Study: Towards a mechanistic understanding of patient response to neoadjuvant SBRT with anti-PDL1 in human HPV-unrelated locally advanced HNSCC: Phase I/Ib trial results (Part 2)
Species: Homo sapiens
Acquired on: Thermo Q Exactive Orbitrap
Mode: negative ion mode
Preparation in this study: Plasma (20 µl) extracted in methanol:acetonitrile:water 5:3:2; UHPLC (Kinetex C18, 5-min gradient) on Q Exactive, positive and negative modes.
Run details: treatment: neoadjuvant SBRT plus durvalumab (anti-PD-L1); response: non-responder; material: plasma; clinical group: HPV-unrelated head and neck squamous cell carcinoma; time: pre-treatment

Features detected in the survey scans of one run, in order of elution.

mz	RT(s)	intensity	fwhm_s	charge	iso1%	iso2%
226.061	174	1.3e4	4	-	-	-
214.109	174	1.2e4	4	-	-	-
122.071	174	1.2e4	4	-	-	-
164.082	175	1.2e4	4	-	-	-
197.065	175	1.1e4	4	-	-	-
174.049	175	1.7e4	3	-	-	-
109.014	175	1.6e4	9	-	-	-
125.054	175	1.5e4	5	-	-	-
150.049	175	1.3e4	4	-	-	-
215.104	176	1.3e4	4	-	-	-
174.005	176	1.2e4	4	-	-	-
537.416	177	3.5e4	2	-	-	-
841.579	177	2.2e4	14	-	-	-
331.264	178	4.7e4	2	-	-	-
127.016	178	1.7e4	11	-	-	-
172.014	178	1.3e4	6	-	-	-
253.048	178	1.2e4	3	-	-	-
217.047	178	1.5e4	3	-	-	-
188.033	178	1.5e4	10	-	-	-
311.295	179	1.7e5	2	1	22	-
519.390	179	3.7e4	6	-	-	-
840.575	179	3.4e4	17	-	-	-
804.575	179	2.7e4	37	-	-	-
251.105	179	2.3e4	15	-	-	-
279.111	179	2.3e4	9	-	-	-
449.294	179	2.3e4	3	-	-	-
284.267	179	2.0e4	15	-	-	-
193.072	179	1.9e4	5	-	-	-
110.043	179	1.9e4	4	-	-	-
100.003	179	1.8e4	14	-	-	-
230.068	179	1.7e4	3	-	-	-
136.998	179	1.7e4	8	-	-	-
278.116	179	1.6e4	5	-	-	-
122.054	179	1.5e4	9	-	-	-
189.060	179	1.5e4	9	-	-	-
83.000	179	1.3e4	3	-	-	-
172.070	180	2.6e4	5	-	-	-
117.032	180	1.6e4	3	-	-	-
122.022	180	1.6e4	5	-	-	-
162.053	180	1.6e4	7	-	-	-
170.058	180	1.5e4	7	-	-	-
268.095	180	1.3e4	3	-	-	-
111.055	180	1.8e4	6	-	-	-
170.071	180	1.7e4	29	-	-	-
121.028	181	3.0e4	4	-	-	-
533.406	182	9.3e4	18	1	40	-
337.311	182	2.2e4	4	-	-	-
194.021	182	1.9e4	12	-	-	-
243.100	182	1.9e4	13	-	-	-
125.054	182	1.7e4	8	-	-	-
164.082	182	1.6e4	5	-	-	-
114.008	182	9.5e4	7	-	-	-
168.019	182	2.0e4	15	-	-	-
366.268	182	1.8e4	5	-	-	-
180.018	182	1.8e4	7	-	-	-
147.049	182	1.7e4	6	-	-	-
247.048	182	1.7e4	7	-	-	-
199.081	182	1.6e4	7	-	-	-
155.001	183	2.8e4	26	-	-	-
191.020	183	1.6e4	6	-	-	-
367.261	183	2.8e4	21	-	-	-
174.005	183	2.1e4	3	-	-	-
158.911	183	2.0e4	6	-	-	-
148.070	183	2.0e4	18	-	-	-
150.041	183	1.8e4	3	-	-	-
509.361	184	1.7e4	5	-	-	-
115.050	184	2.1e4	18	-	-	-
289.095	184	1.6e4	5	-	-	-
114.008	185	9.4e4	2	-	-	-
100.003	185	2.1e4	4	-	-	-
151.014	185	1.6e4	4	-	-	-
511.472	186	1.1e5	2	-	-	-
301.238	186	5.7e4	2	-	-	-
179.022	186	2.6e4	14	-	-	-
213.041	186	2.2e4	12	-	-	-
585.528	186	1.9e5	2	1	38	-
106.003	186	1.8e5	44	-	-	-
82.016	186	1.4e5	47	-	-	-
105.032	186	1.3e5	42	-	-	-
114.008	186	1.3e5	4	-	-	-
351.220	186	1.0e5	2	-	-	-
160.038	186	9.4e4	47	-	-	-
98.034	186	9.2e4	43	-	-	-
104.011	186	9.0e4	42	-	-	-
106.016	186	8.9e4	43	-	-	-
77.013	186	6.2e4	43	-	-	-
123.038	186	6.1e4	47	-	-	-
112.998	186	3.9e4	44	-	-	-
417.340	186	3.4e4	3	-	-	-
217.047	186	3.4e4	5	-	-	-
146.009	186	3.3e4	34	-	-	-
204.088	186	2.9e4	17	-	-	-
127.016	186	2.9e4	11	-	-	-
122.022	186	2.8e4	9	-	-	-
226.036	186	2.8e4	30	-	-	-
162.017	186	2.7e4	14	-	-	-
104.000	186	2.6e4	14	-	-	-
157.027	186	2.5e4	10	-	-	-
145.022	186	2.5e4	13	-	-	-
174.049	186	2.5e4	6	-	-	-
